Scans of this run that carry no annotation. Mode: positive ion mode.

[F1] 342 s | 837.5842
m/z (Th)	Abundance
413.263	7
414.275	4
414.299	5
415.281	5
443.308	13
444.302	4
445.292	100
446.296	25
463.289	7
464.308	3

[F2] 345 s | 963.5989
m/z (Th)	Abundance
319.240	9
337.251	38
338.251	7
412.283	62
413.286	16
430.294	27
431.298	6
462.266	100
463.268	32
464.270	9
480.274	10
873.546	11
874.552	6
891.560	11
892.561	7
909.570	7
927.580	6
963.603	9

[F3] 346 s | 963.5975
m/z (Th)	Abundance
319.236	8
337.252	35
338.255	10
412.283	52
413.285	15
430.293	24
431.298	7
462.266	100
463.265	30
464.264	10
480.277	9
873.541	7
874.554	5
891.559	10
892.569	5
909.568	7
927.576	7
963.603	7

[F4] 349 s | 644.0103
m/z (Th)	Abundance
135.004	3
245.195	3
317.218	3
321.095	5
321.253	4
336.013	3
336.122	100
337.124	21
338.138	36
339.145	6
347.212	5
445.301	4
641.361	5
641.409	4
642.206	5
642.346	33
644.015	9

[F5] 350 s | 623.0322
m/z (Th)	Abundance
287.949	7
289.940	7
290.928	7
329.960	8
331.957	14
351.956	12
353.956	8
393.972	22
413.979	15
415.971	13
455.988	24
457.975	7
475.991	23
477.988	42
540.007	100
541.015	15
558.014	33
623.032	91

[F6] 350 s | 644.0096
m/z (Th)	Abundance
320.092	3
321.090	6
336.121	100
337.126	29
338.135	19
339.145	4
642.340	7

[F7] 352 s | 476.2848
m/z (Th)	Abundance
158.079	12
159.115	9
199.146	13
209.135	19
213.165	12
225.172	9
227.145	22
227.184	19
319.243	17
320.236	10
337.220	17
337.251	53
338.255	12
412.281	100
413.287	25
468.226	9
470.290	11
473.311	15

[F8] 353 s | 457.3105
m/z (Th)	Abundance
158.082	16
159.118	13
199.150	23
209.135	26
211.148	15
213.162	21
223.148	15
225.165	11
227.142	31
227.180	17
241.157	9
255.179	11
319.241	47
320.222	11
337.249	100
338.254	25
412.283	90
413.289	27

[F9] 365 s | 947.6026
m/z (Th)	Abundance
215.180	6
337.220	6
337.251	23
412.285	100
413.288	28
414.288	9
430.297	37
431.296	9
448.316	9
464.280	56
465.285	15
466.273	9
466.313	9
486.315	6
875.549	7
893.581	7
911.583	6
945.486	7

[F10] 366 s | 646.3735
m/z (Th)	Abundance
321.098	4
336.125	100
337.125	27
338.114	4
646.374	14

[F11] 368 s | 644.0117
m/z (Th)	Abundance
176.069	5
321.092	6
324.125	3
336.030	3
336.123	100
337.124	18

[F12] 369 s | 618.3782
m/z (Th)	Abundance
320.095	4
321.100	5
336.122	100
337.124	18
455.988	4
477.987	6
540.006	13
558.017	5

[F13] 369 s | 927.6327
m/z (Th)	Abundance
172.100	5
227.142	4
319.244	13
337.250	47
338.254	11
412.284	36
413.286	10
426.300	100
427.303	29
428.312	6
430.295	11
444.306	8
462.323	6
837.561	4
838.584	7
855.592	6
856.587	5
891.611	4

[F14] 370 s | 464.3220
m/z (Th)	Abundance
159.115	18
199.145	24
209.131	31
211.149	19
213.164	22
227.141	35
227.180	16
228.150	14
229.159	18
319.241	60
337.250	100
338.254	23
339.262	15
412.281	53
413.289	21
426.305	26
427.268	15
428.321	23

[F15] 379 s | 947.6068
m/z (Th)	Abundance
337.253	22
338.256	7
339.266	8
412.284	100
413.288	25
430.295	30
431.297	8
448.307	7
462.268	8
464.282	79
465.284	19
466.286	9
875.565	11
876.561	8
893.571	11
911.588	7
929.589	7
947.608	11

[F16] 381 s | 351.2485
m/z (Th)	Abundance
95.054	1
121.105	3
125.005	3
145.097	2
150.027	1
184.073	20
241.188	2
253.199	3
264.265	10
265.281	2
266.273	3
281.210	2
319.221	3
335.257	1
349.139	1
349.172	2
349.230	4
351.248	100

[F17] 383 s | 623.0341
m/z (Th)	Abundance
287.949	9
289.942	13
290.927	6
329.958	8
331.950	16
371.295	16
393.970	30
395.968	7
413.975	17
415.974	12
429.294	16
455.988	19
475.997	24
477.990	39
540.007	100
541.011	17
558.015	33
623.035	98

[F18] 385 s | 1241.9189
m/z (Th)	Abundance
429.296	100
430.299	27
431.301	4
447.306	27
448.312	8

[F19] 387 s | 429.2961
m/z (Th)	Abundance
413.234	1
429.296	100

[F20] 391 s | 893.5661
m/z (Th)	Abundance
412.282	5
429.295	5
486.319	11
487.255	100
487.328	8
488.262	37
489.255	37
490.259	8

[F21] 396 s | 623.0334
m/z (Th)	Abundance
204.973	9
289.942	9
292.925	7
331.958	13
351.962	15
391.982	10
393.968	20
413.974	12
415.972	16
455.986	21
475.995	23
477.989	51
478.994	9
540.007	100
541.014	12
558.018	33
559.020	7
623.032	95

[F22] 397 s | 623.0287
m/z (Th)	Abundance
287.948	6
289.944	12
291.935	7
331.956	12
351.958	10
373.965	7
393.971	31
413.978	21
415.974	20
455.988	21
457.981	9
475.990	29
477.987	45
478.983	8
540.004	93
541.007	15
558.019	36
623.032	100

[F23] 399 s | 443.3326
m/z (Th)	Abundance
97.100	2
121.099	2
135.120	2
147.120	2
161.134	2
165.087	2
177.107	1
185.102	1
215.132	2
229.190	2
255.201	3
261.134	2
297.100	2
441.298	2
443.331	100

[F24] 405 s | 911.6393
m/z (Th)	Abundance
319.239	6
337.251	28
338.253	8
339.264	16
412.284	55
413.285	14
414.298	14
426.300	50
427.296	14
428.314	100
429.319	28
430.293	20
431.295	6
444.313	8
446.324	10
840.586	5
857.600	7
875.612	7

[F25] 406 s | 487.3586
m/z (Th)	Abundance
112.026	1
117.068	1
147.109	1
268.282	1
289.732	1
331.216	1
351.186	1
358.305	1
403.157	1
407.218	1
485.269	1
487.359	100

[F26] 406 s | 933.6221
m/z (Th)	Abundance
184.080	7
226.955	4
412.296	4
414.290	8
414.322	7
426.297	4
429.329	4
464.272	6
468.302	10
469.309	7
484.313	11
488.298	22
489.300	7
590.228	4
725.591	4
931.517	4
931.610	5
933.626	100

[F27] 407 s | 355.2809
m/z (Th)	Abundance
103.024	5
133.041	5
136.116	4
143.047	4
184.077	20
185.109	4
186.085	7
245.142	5
264.261	13
265.273	11
324.224	4
355.277	100

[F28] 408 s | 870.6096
m/z (Th)	Abundance
227.145	5
319.241	10
320.248	3
337.251	38
338.255	10
355.259	8
426.298	100
427.299	25
428.305	6
444.309	7
780.552	3
798.571	3
816.584	3

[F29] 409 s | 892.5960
m/z (Th)	Abundance
126.030	1
135.002	2
184.075	2
187.120	2
270.979	2
337.242	2
338.226	1
339.271	2
426.308	2
427.314	2
464.289	7
465.279	3
484.301	9
485.306	3
486.328	2
557.241	2
666.439	2
892.595	100

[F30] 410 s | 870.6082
m/z (Th)	Abundance
184.072	5
227.152	4
295.206	4
319.245	9
320.243	5
337.200	5
337.252	38
338.255	8
355.260	9
426.296	100
427.243	5
427.303	32
428.309	5
444.309	7
445.304	4
780.554	7
798.536	4
798.578	4

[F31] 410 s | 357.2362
m/z (Th)	Abundance
119.087	6
121.103	7
123.049	7
133.068	5
135.121	10
137.066	5
150.150	5
165.101	7
295.241	5
327.229	5
355.191	12
355.281	100

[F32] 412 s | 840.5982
m/z (Th)	Abundance
184.073	15
319.234	7
337.251	28
339.265	10
355.258	63
356.258	15
357.272	18
358.280	6
412.284	91
413.286	19
414.298	100
415.302	31
416.306	7
430.293	16
431.299	7
432.307	12
786.576	6
804.575	6

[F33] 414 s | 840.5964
m/z (Th)	Abundance
158.080	5
184.073	13
319.245	9
337.250	34
338.256	12
339.270	6
355.260	20
356.269	7
357.279	26
358.278	5
412.282	100
413.286	31
414.298	45
415.277	6
415.301	9
430.294	24
431.292	10
432.307	6

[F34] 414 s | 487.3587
m/z (Th)	Abundance
135.113	2
149.025	3
173.033	2
177.085	3
222.019	2
353.229	2
359.122	2
411.383	2
429.291	4
447.293	2
485.324	3
487.360	100

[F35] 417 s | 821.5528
m/z (Th)	Abundance
184.075	13
222.013	1
335.263	1
336.123	1
339.275	1
356.264	1
412.270	1
413.263	3
414.273	3
414.304	4
431.194	1
431.261	2
431.286	2
432.274	2
486.202	1
488.298	1
819.518	2
821.556	100

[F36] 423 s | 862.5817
m/z (Th)	Abundance
184.073	1
299.191	2
335.256	1
414.298	1
415.306	1
454.294	4
455.300	1
542.502	1
603.518	1
603.540	1
862.581	100

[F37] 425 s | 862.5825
m/z (Th)	Abundance
137.136	1
184.074	1
299.189	1
355.255	1
414.292	1
454.284	4
455.296	2
603.535	1
666.479	1
725.541	1
860.559	1
860.634	1
862.579	100

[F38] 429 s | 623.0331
m/z (Th)	Abundance
125.993	8
291.936	9
331.955	14
333.953	7
351.955	8
353.958	9
393.966	21
413.975	21
415.969	23
455.943	7
455.988	20
457.982	8
475.991	25
477.987	39
540.007	96
541.000	13
558.017	33
623.034	100

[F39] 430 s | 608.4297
m/z (Th)	Abundance
454.295	4
472.302	100
473.250	5
473.304	26
474.315	3
566.398	4
608.428	87

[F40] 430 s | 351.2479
m/z (Th)	Abundance
95.084	7
125.001	17
142.130	4
183.121	7
184.072	100
185.076	5
196.128	4
201.130	5
221.115	16
222.128	4
264.267	43
265.274	12
297.180	6
349.187	11

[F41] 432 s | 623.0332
m/z (Th)	Abundance
204.973	6
331.956	12
333.951	6
351.960	8
353.959	8
393.968	20
413.978	8
415.980	15
455.987	22
457.987	8
475.992	21
477.989	34
478.996	6
539.926	11
540.007	100
540.994	10
558.018	40
623.032	88

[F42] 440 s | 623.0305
m/z (Th)	Abundance
247.930	10
287.951	7
290.926	6
331.952	16
351.956	8
352.940	6
353.958	6
393.969	14
413.974	13
415.979	9
455.985	20
475.990	23
477.986	35
478.992	7
540.005	79
541.005	13
558.017	34
623.033	100

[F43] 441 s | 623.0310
m/z (Th)	Abundance
125.992	8
197.083	11
289.941	8
290.926	6
331.953	11
351.954	8
393.971	30
413.976	15
415.972	16
455.988	30
457.991	7
475.994	22
477.916	6
477.989	45
540.006	100
541.013	16
558.019	34
623.028	91

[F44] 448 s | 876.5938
m/z (Th)	Abundance
146.984	1
468.306	5
469.311	1
488.292	1
752.536	1
808.584	1
809.570	1
810.596	1
811.610	1
874.586	1
876.599	100

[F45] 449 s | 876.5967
m/z (Th)	Abundance
146.985	1
427.276	1
468.302	3
469.314	1
472.229	1
472.303	6
473.304	2
484.301	2
485.302	1
488.298	2
567.394	1
568.396	1
625.529	1
749.511	1
808.578	1
810.599	1
874.580	1
876.597	100

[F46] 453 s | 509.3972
m/z (Th)	Abundance
137.132	27
184.066	7
196.137	6
239.124	7
256.192	5
256.267	81
274.270	10
283.263	100
355.263	30
356.233	5
356.274	6

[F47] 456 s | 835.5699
m/z (Th)	Abundance
146.982	3
184.073	3
427.280	2
428.285	1
431.276	2
432.283	1
629.549	1
649.515	1
650.521	1
650.589	1
651.529	2
652.536	1
773.500	1
774.579	1
775.528	1
832.585	1
833.575	1
835.570	100

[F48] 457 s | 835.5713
m/z (Th)	Abundance
146.983	3
184.072	6
327.227	1
427.280	5
428.286	1
431.277	3
629.549	1
649.506	1
650.532	1
650.583	1
651.531	1
652.538	1
774.517	1
774.560	1
775.543	1
833.508	1
833.572	1
835.571	100

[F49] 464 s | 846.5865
m/z (Th)	Abundance
146.983	3
184.073	13
222.018	1
368.069	1
412.285	1
451.186	1
454.253	3
454.289	6
455.290	2
461.177	1
485.172	1
492.236	2
775.514	2
782.588	2
785.555	1
787.524	2
844.522	1
846.587	100

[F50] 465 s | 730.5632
m/z (Th)	Abundance
158.080	10
159.117	9
184.073	63
198.113	6
209.128	9
210.139	7
211.148	6
213.163	15
227.140	23
227.180	10
241.195	6
319.242	24
320.250	10
337.248	62
338.253	19
412.282	100
413.284	29
430.293	13

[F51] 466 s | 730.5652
m/z (Th)	Abundance
158.082	16
159.112	7
184.074	100
199.149	8
209.133	7
215.147	6
223.147	7
227.137	9
238.147	7
319.241	18
337.253	53
338.246	12
412.286	65
413.286	27
414.296	7
430.291	11
544.495	7
668.498	8

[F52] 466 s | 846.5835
m/z (Th)	Abundance
146.982	4
183.992	4
184.036	6
184.075	42
415.272	6
454.252	6
454.293	12
494.158	4
503.344	4
551.329	4
661.528	6
783.547	4
786.572	4
787.512	4
844.495	5
844.583	8
846.586	100

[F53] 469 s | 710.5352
m/z (Th)	Abundance
158.087	16
163.151	10
184.074	32
185.074	13
215.176	34
229.157	20
321.250	28
322.263	11
337.239	16
339.238	17
339.268	19
340.275	14
412.289	31
413.283	12
414.296	100
415.302	18
431.279	43
432.289	18

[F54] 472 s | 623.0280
m/z (Th)	Abundance
125.994	8
289.945	8
331.952	18
351.964	13
353.954	12
393.971	38
413.980	12
415.966	20
455.988	31
457.993	8
475.995	40
477.986	45
478.992	7
539.890	12
540.009	100
541.008	22
558.016	35
623.032	96

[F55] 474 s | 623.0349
m/z (Th)	Abundance
168.000	8
289.942	11
309.956	10
331.954	13
351.960	16
391.963	9
393.959	16
413.981	15
415.971	17
416.960	9
455.990	19
457.987	10
475.999	31
477.989	35
540.010	100
541.006	17
558.018	25
623.031	91

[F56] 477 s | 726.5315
m/z (Th)	Abundance
146.981	17
158.084	20
161.133	15
184.074	15
209.131	21
213.159	17
227.144	34
277.212	22
319.241	54
320.243	16
335.236	28
337.251	74
338.254	29
339.269	18
412.283	100
413.288	44
414.305	30
542.494	23

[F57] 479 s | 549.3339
m/z (Th)	Abundance
139.075	20
161.064	18
179.062	23
183.062	22
185.076	34
189.049	15
197.082	23
207.064	40
225.076	100
226.080	17
281.143	18
321.098	12
377.199	27
433.255	13
437.208	24
489.326	32
491.299	16
491.332	16

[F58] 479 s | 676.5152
m/z (Th)	Abundance
145.105	9
158.083	17
184.072	91
199.150	24
209.127	28
213.161	21
215.180	12
223.154	10
227.143	24
227.177	11
319.242	62
320.238	13
329.241	11
337.248	100
338.236	15
338.262	13
412.281	98
413.286	27

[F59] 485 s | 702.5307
m/z (Th)	Abundance
158.078	5
184.073	100
185.081	4
199.151	4
209.128	10
213.166	4
227.143	10
319.241	10
337.253	25
338.253	5
412.283	33
413.284	12

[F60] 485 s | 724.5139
m/z (Th)	Abundance
146.980	5
184.074	14
337.257	4
427.288	3
452.280	7
470.286	100
471.244	6
471.294	22
472.300	4
542.490	5
666.494	4
721.482	4
724.521	76

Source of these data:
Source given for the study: animalia
Instrument: maXis
Preparation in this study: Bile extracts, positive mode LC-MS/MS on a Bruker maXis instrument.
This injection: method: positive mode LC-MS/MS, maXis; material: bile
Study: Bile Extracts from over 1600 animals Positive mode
